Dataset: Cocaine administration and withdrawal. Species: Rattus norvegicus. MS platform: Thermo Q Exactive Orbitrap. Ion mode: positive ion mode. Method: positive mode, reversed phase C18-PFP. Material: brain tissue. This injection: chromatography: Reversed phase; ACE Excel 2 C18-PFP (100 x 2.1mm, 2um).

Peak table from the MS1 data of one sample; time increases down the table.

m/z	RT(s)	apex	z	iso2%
467.2	358	3.0e4	-	-
407.9	358	2.8e4	-	-
864.8	359	6.9e4	1	-
886.8	359	6.0e4	-	-
885.3	359	5.4e4	-	-
459.3	359	5.1e4	-	-
591.3	359	3.6e4	-	-
511.1	359	3.4e4	-	-
780.3	359	3.3e4	-	-
830.3	359	3.3e4	-	-
468.1	359	2.9e4	-	-
873.2	359	2.8e4	-	-
893.6	359	2.8e4	-	-
923.4	359	2.5e4	-	-
722.4	359	2.4e4	-	-
409.6	359	1.1e5	-	-
681.8	359	9.9e4	1	-
439.5	359	6.3e4	-	-
881.7	359	5.9e4	1	-
887.3	359	4.5e4	-	-
614.6	359	3.7e4	-	-
852.7	359	3.6e4	1	-
941.6	359	3.1e4	-	-
746.5	359	2.8e4	-	-
861.8	359	2.7e4	-	-
703.5	359	2.7e4	-	-
777.0	359	2.5e4	-	-
890.9	360	1.1e5	1	-
889.0	360	5.7e4	-	-
696.4	360	5.7e4	-	-
635.3	360	5.2e4	-	-
695.2	360	5.1e4	-	-
862.7	360	4.9e4	1	-
901.3	360	4.8e4	1	-
634.5	360	4.7e4	-	-
857.8	360	4.4e4	1	-
942.4	360	4.1e4	1	-
998.4	360	4.0e4	-	-
618.4	360	4.0e4	-	-
961.5	360	3.7e4	-	-
494.2	360	3.7e4	-	-
884.7	360	3.5e4	-	-
907.5	360	3.4e4	1	-
880.6	360	3.3e4	-	-
914.4	360	3.2e4	-	-
926.5	360	3.1e4	-	-
633.1	360	3.1e4	-	-
918.5	360	3.0e4	-	-
485.4	360	3.0e4	-	-
855.3	360	3.0e4	-	-
729.6	360	2.9e4	-	-
959.9	360	2.8e4	-	-
643.4	360	2.6e4	-	-
798.3	360	2.5e4	-	-
700.8	360	2.5e4	-	-
734.8	360	2.4e4	-	-
689.5	360	1.1e5	-	-
688.8	360	8.4e4	-	-
799.4	360	8.3e4	-	-
691.8	360	7.7e4	-	-
408.8	360	7.6e4	-	-
687.3	360	7.3e4	-	-
825.1	360	6.5e4	-	-
497.1	360	6.5e4	1	-
959.4	360	5.6e4	1	-
930.5	360	5.6e4	-	-
946.5	360	5.0e4	1	-
895.6	360	5.0e4	-	-
887.9	360	4.9e4	-	-
902.9	360	4.7e4	-	-
915.4	360	4.7e4	1	-
627.5	360	4.5e4	-	-
948.6	360	4.0e4	-	-
932.8	360	3.9e4	1	-
428.8	360	3.7e4	-	-
456.2	360	3.6e4	-	-
676.2	360	3.5e4	-	-
748.6	360	3.4e4	-	-
470.2	360	2.9e4	-	-
686.2	360	2.7e4	-	-
996.6	360	2.5e4	-	-
990.8	360	2.5e4	-	-
796.4	360	2.5e4	-	-
688.1	360	1.1e5	-	-
438.5	360	8.9e4	-	-
800.9	360	8.5e4	-	-
528.5	360	8.5e4	-	-
896.0	360	6.8e4	-	-
694.0	360	6.4e4	-	-
821.5	360	5.6e4	-	-
595.4	360	4.2e4	-	-
533.8	360	4.1e4	-	-
532.5	360	4.0e4	-	-
530.5	360	3.8e4	-	-
949.2	360	3.5e4	-	-
534.6	360	3.4e4	-	-
789.0	360	3.3e4	-	-
531.4	360	3.2e4	-	-
422.4	360	3.2e4	-	-
421.7	360	2.9e4	-	-
841.6	360	2.8e4	-	-
971.2	360	2.6e4	-	-
792.8	360	2.4e4	-	-
601.4	360	2.4e4	-	-
688.5	361	6.1e4	-	-
692.5	361	5.4e4	-	-
524.4	361	4.9e4	1	-
535.8	361	4.9e4	-	-
786.3	361	2.8e4	-	-
679.4	361	2.8e4	-	-
892.8	361	2.7e4	-	-
630.8	361	2.6e4	-	-
272.2	361	2.4e4	-	-
333.8	361	5.6e4	-	-
303.0	361	3.0e4	-	-
521.3	361	3.0e4	-	-
533.2	361	2.9e4	-	-
762.5	361	2.7e4	-	-
955.8	361	2.6e4	-	-
952.0	361	2.5e4	-	-
952.5	362	3.0e4	-	-
584.3	362	2.8e4	-	-
787.2	362	2.7e4	-	-
300.9	362	5.0e4	-	-
575.2	362	2.7e4	-	-
356.8	362	2.5e4	-	-
549.9	362	2.5e4	-	-
587.8	362	2.4e4	-	-
203.0	362	8.4e4	-	-
274.7	362	7.9e4	-	-
273.9	362	6.3e4	-	-
256.3	362	5.8e4	-	-
536.0	362	4.8e4	-	-
273.0	362	4.8e4	-	-
229.0	362	4.2e4	-	-
298.2	362	4.2e4	-	-
286.3	362	4.0e4	-	-
424.6	362	3.9e4	-	-
312.9	362	3.8e4	-	-
227.0	362	3.7e4	-	-
297.1	362	3.4e4	-	-
538.2	362	3.3e4	-	-
336.9	362	3.0e4	-	-
302.1	362	3.0e4	-	-
283.8	362	2.9e4	-	-
393.0	362	2.8e4	-	-
563.6	362	2.6e4	-	-
340.8	362	2.6e4	-	-
566.5	362	2.6e4	-	-
574.8	362	2.5e4	-	-
520.1	362	2.5e4	-	-
398.8	362	2.4e4	-	-
314.5	363	9.6e4	-	-
334.7	363	9.0e4	-	-
242.8	363	7.0e4	-	-
260.7	363	5.5e4	-	-
315.8	363	4.3e4	-	-
299.1	363	3.8e4	-	-
577.4	363	3.4e4	-	-
548.2	363	3.1e4	-	-
325.1	363	2.7e4	-	-
555.9	363	2.6e4	-	-
565.3	363	2.6e4	-	-
551.4	363	2.5e4	-	-
358.1	363	2.4e4	-	-
313.9	363	6.0e4	-	-
302.7	363	4.7e4	-	-
256.0	363	4.2e4	-	-
230.9	363	4.2e4	-	-
316.7	363	3.8e4	-	-
262.0	363	3.7e4	-	-
322.9	363	3.2e4	-	-
260.0	363	3.1e4	-	-
562.4	363	2.8e4	-	-
312.0	363	2.8e4	-	-
271.0	364	4.3e4	-	-
314.9	364	3.9e4	-	-
319.9	364	2.7e4	-	-
371.1	364	2.4e4	-	-
200.1	364	6.4e4	-	-
576.6	364	3.3e4	-	-
233.0	364	2.9e4	-	-
902.4	364	2.9e4	-	-
646.3	364	2.9e4	-	-
269.9	364	2.7e4	-	-
409.1	364	1.1e5	-	-
198.3	364	1.1e5	-	-
376.2	364	3.9e4	-	-
951.3	364	2.7e4	-	-
581.1	365	2.7e4	-	-
408.5	365	6.6e4	-	-
268.1	365	5.1e4	-	-
95.7	365	2.8e4	-	-
527.4	365	2.5e4	-	-
766.1	365	2.4e4	-	-
601.5	366	3.0e4	-	-
640.9	366	2.9e4	-	-
927.3	366	2.9e4	-	-
536.2	367	2.4e4	-	-
669.1	367	2.7e4	-	-
